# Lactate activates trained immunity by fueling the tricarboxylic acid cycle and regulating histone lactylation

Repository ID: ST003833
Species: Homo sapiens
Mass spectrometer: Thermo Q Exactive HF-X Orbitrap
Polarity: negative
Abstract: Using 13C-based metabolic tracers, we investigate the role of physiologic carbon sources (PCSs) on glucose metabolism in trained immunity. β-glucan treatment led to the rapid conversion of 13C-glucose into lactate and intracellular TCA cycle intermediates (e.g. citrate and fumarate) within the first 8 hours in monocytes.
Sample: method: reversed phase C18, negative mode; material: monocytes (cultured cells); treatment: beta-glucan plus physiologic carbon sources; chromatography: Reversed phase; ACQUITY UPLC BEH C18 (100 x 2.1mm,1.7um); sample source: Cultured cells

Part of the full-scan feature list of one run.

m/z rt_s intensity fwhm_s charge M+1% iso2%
207.0145 37 6.0e4 4 - - -
239.0341 37 2.8e5 2 - - -
211.0012 37 2.6e5 3 - - -
147.0299 37 2.4e5 3 - - -
122.9758 37 2.1e5 3 - - -
196.0284 37 2.0e5 4 - - -
182.0129 37 1.8e5 3 - - -
129.0194 37 1.7e5 3 - - -
425.0800 37 1.7e5 2 - - -
114.0197 37 1.6e5 4 - - -
110.9853 37 1.5e5 3 - - -
243.0271 37 1.4e5 3 - - -
132.5919 37 7.3e4 3 - - -
163.0250 37 6.2e4 4 - - -
75.0087 38 2.5e5 6 - - -
204.0044 38 2.4e5 3 - - -
79.9563 38 1.3e5 3 - - -
205.0352 38 1.1e5 3 - - -
298.0236 38 1.0e5 2 - - -
160.0615 38 8.0e4 2 - - -
217.0296 39 2.2e5 3 - - -
379.8984 39 2.1e5 2 - - -
303.9213 39 2.0e5 2 - - -
295.0005 39 1.7e5 2 - - -
280.0121 39 1.5e5 4 - - -
172.8991 39 1.5e5 3 - - -
333.8726 39 1.3e5 3 - - -
303.7978 39 7.9e4 5 - - -
214.0484 39 2.7e5 3 - - -
330.9593 39 2.2e5 2 - - -
309.0160 39 2.2e5 3 - - -
161.9940 39 1.4e5 2 - - -
94.9808 39 1.1e5 5 - - -
88.7930 39 1.1e5 3 - - -
315.0237 39 1.0e5 4 - - -
311.9536 39 6.7e4 2 - - -
214.0332 39 6.4e4 5 - - -
419.0197 40 2.7e5 2 - - -
403.0458 40 2.7e5 2 - - -
280.9942 40 2.3e5 2 - - -
354.9647 40 2.2e5 2 - - -
109.0408 40 2.2e5 3 - - -
343.9945 40 2.0e5 2 - - -
146.0589 40 2.0e5 3 - - -
209.9657 40 1.8e5 2 - - -
168.0279 40 1.7e5 3 - - -
319.9819 40 1.7e5 2 - - -
220.9913 40 1.6e5 2 - - -
327.9276 40 1.6e5 2 - - -
281.0212 40 1.6e5 3 - - -
324.0366 40 1.5e5 2 - - -
267.0055 40 1.5e5 2 - - -
376.0197 40 1.3e5 2 - - -
218.0102 40 1.2e5 4 - - -
235.0367 40 1.2e5 2 - - -
151.0612 40 2.8e5 3 - - -
359.9172 40 2.7e5 5 - - -
173.0091 40 2.5e5 5 - - -
224.9992 40 2.4e5 2 - - -
308.9603 40 2.4e5 2 - - -
270.8999 40 2.3e5 7 - - -
114.0245 40 2.2e5 2 - - -
181.0718 40 2.2e5 3 - - -
320.0514 40 2.1e5 2 - - -
274.0363 40 2.0e5 2 - - -
438.9260 40 1.9e5 3 - - -
271.1025 40 1.7e5 3 - - -
161.0264 40 1.7e5 2 - - -
172.0228 40 1.6e5 7 - - -
240.9730 40 1.6e5 2 - - -
290.0103 40 1.5e5 4 - - -
327.9694 40 1.5e5 5 - - -
411.9306 40 1.4e5 5 - - -
120.9279 40 1.3e5 7 - - -
246.0381 40 1.3e5 2 - - -
281.0365 40 1.1e5 7 - - -
324.9344 40 9.8e4 6 - - -
232.9442 40 5.7e4 7 - - -
246.0788 41 5.7e4 5 - - -
239.0770 41 2.5e5 3 - - -
196.0227 41 2.2e5 3 - - -
345.0460 41 1.6e5 2 - - -
429.0072 41 1.5e5 2 - - -
301.0708 41 1.4e5 2 - - -
376.9941 41 1.1e5 2 - - -
142.9987 41 1.0e5 4 - - -
161.0456 41 9.6e4 6 - - -
409.9981 41 8.9e4 3 - - -
318.0082 41 8.5e4 2 - - -
220.0825 41 7.9e4 3 - - -
512.9679 41 7.3e4 3 - - -
339.9693 41 7.1e4 3 - - -
460.9549 41 5.4e4 2 - - -
201.0573 42 2.7e5 4 - - -
334.0241 42 2.4e5 3 - - -
205.9916 42 2.4e5 2 - - -
166.0180 42 2.3e5 3 - - -
171.0276 42 2.2e5 3 - - -
180.0390 42 2.1e5 2 - - -
131.0593 42 2.1e5 2 - - -
297.9847 42 2.1e5 3 - - -
451.0359 42 2.1e5 2 - - -
119.0350 42 2.0e5 5 - - -
235.0082 42 1.9e5 2 - - -
446.0835 42 1.9e5 2 - - -
225.0992 42 1.9e5 3 - - -
131.0350 42 1.8e5 5 - - -
209.0666 42 1.8e5 4 - - -
433.9593 42 1.7e5 4 - - -
383.0486 42 1.7e5 2 - - -
144.0667 42 1.7e5 3 - - -
444.9808 42 1.6e5 2 - - -
381.9460 42 1.6e5 3 - - -
168.0181 42 1.6e5 2 - - -
435.0618 42 1.6e5 2 - - -
172.0018 42 1.6e5 5 - - -
306.0762 42 1.5e5 2 - - -
241.0916 42 1.5e5 8 - - -
199.0466 42 1.4e5 2 - - -
417.9855 42 1.3e5 4 - - -
449.9331 42 1.2e5 4 - - -
266.0755 42 1.2e5 4 - - -
165.0769 42 1.2e5 2 - - -
256.0912 42 1.0e5 2 - - -
89.0372 42 9.8e4 4 - - -
240.0544 42 9.6e4 2 - - -
517.9196 42 8.9e4 4 - - -
367.9702 42 8.8e4 2 - - -
307.1133 42 8.0e4 2 - - -
333.9822 42 7.7e4 2 - - -
501.9462 42 6.8e4 6 - - -
85.0295 42 6.4e4 2 - - -
355.9431 42 6.0e4 3 - - -
237.9733 42 5.5e4 4 - - -
263.0939 42 5.4e4 3 - - -
312.1297 42 2.7e5 2 - - -
173.0932 42 1.8e5 2 - - -
182.0435 42 1.7e5 2 - - -
217.0828 42 1.7e5 3 - - -
125.0179 42 1.5e5 2 - - -
127.0401 42 1.5e5 2 - - -
257.0642 42 1.4e5 3 - - -
182.0492 42 1.1e5 2 - - -
273.1451 42 9.9e4 4 - - -
231.0275 42 8.4e4 2 - - -
133.0507 42 8.0e4 2 - - -
226.0695 42 5.6e4 2 - - -
199.0244 42 5.0e4 4 - - -
203.1037 42 4.3e4 3 - - -
220.0283 43 2.0e5 3 - - -
228.0852 43 1.8e5 3 - - -
254.9261 43 8.5e4 6 - - -
181.9951 43 6.6e4 3 - - -
333.0937 43 6.4e4 3 - - -
208.9719 43 6.2e4 4 - - -
238.9315 43 5.5e4 5 - - -
298.0225 43 1.3e5 3 - - -
427.9045 43 1.3e5 3 - - -
200.0330 43 1.2e5 3 - - -
313.9963 43 1.2e5 3 - - -
282.0275 43 1.1e5 2 - - -
288.0827 43 1.0e5 3 - - -
375.8911 43 1.0e5 5 - - -
289.0673 43 9.6e4 3 - - -
254.9053 43 9.6e4 6 - - -
443.8782 43 9.2e4 6 - - -
263.0395 43 8.6e4 3 - - -
304.0772 43 7.9e4 3 - - -
304.0563 43 7.7e4 3 - - -
338.8875 43 5.9e4 6 - - -
213.1244 43 5.2e4 3 - - -
302.8479 43 4.9e4 3 - - -
244.0590 43 4.7e4 3 - - -
231.0678 43 4.1e4 4 - - -
322.8927 43 4.0e4 3 - - -
376.9482 43 3.4e4 3 - - -
152.0232 44 2.7e5 3 - - -
296.8819 44 2.6e5 4 - - -
222.0494 44 2.2e5 6 - - -
223.0334 44 2.0e5 3 - - -
234.9873 44 1.9e5 3 - - -
136.0283 44 1.7e5 4 - - -
432.8565 44 1.6e5 3 - - -
248.0537 44 1.5e5 3 - - -
298.0014 44 1.2e5 2 - - -
108.0204 44 1.1e5 3 - - -
282.9061 44 1.1e5 5 - - -
354.8614 44 8.5e4 6 - - -
268.0705 44 7.5e4 3 - - -
247.0445 44 7.4e4 3 - - -
340.9306 44 6.9e4 3 - - -
403.0476 44 6.5e4 2 - - -
338.8669 44 6.4e4 6 - - -
298.8801 44 6.0e4 3 - - -
302.9746 44 5.6e4 2 - - -
341.0153 44 5.5e4 4 - - -
192.9897 44 5.5e4 3 - - -
198.9451 44 5.5e4 3 - - -
370.8354 44 5.3e4 5 - - -
302.9537 44 5.1e4 3 - - -
